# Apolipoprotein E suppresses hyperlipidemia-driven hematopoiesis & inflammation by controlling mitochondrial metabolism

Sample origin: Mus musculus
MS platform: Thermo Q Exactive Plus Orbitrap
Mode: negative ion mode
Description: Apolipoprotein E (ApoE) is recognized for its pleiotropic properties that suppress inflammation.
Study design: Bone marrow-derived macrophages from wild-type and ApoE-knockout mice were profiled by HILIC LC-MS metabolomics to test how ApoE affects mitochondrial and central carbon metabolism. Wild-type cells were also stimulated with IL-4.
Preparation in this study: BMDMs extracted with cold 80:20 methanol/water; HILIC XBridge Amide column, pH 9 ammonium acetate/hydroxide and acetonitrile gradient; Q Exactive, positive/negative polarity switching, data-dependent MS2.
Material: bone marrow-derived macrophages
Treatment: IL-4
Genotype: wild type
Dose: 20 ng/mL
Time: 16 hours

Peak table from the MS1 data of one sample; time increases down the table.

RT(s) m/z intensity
227 373.2241 3.3e5
227 343.1774 3.3e5
227 293.1399 3.2e5
227 431.2301 3.2e5
227 387.2043 3.2e5
227 361.2242 3.1e5
227 415.2352 3.0e5
227 141.0924 3.0e5
227 311.1510 2.9e5
227 267.1968 2.8e5
227 491.2872 2.6e5
227 137.0359 2.6e5
227 327.1822 2.5e5
227 230.1189 2.5e5
227 357.1928 2.5e5
227 311.1868 2.4e5
227 401.2556 2.4e5
227 267.0550 2.4e5
227 445.2455 2.3e5
227 359.1723 2.3e5
227 333.1927 2.3e5
227 181.1238 2.2e5
227 355.1772 2.2e5
227 233.1034 2.2e5
227 313.1301 2.2e5
227 297.1010 2.1e5
227 237.1500 2.1e5
227 299.1143 2.1e5
227 295.0862 1.9e5
227 507.2808 1.7e5
227 117.0559 1.5e5
227 489.2712 1.5e5
227 263.1501 1.4e5
228 287.2232 1.4e6
228 245.1761 1.4e6
228 189.1136 1.3e6
228 259.1554 1.3e6
228 229.1085 1.3e6
228 500.2788 1.3e6
228 231.1241 1.3e6
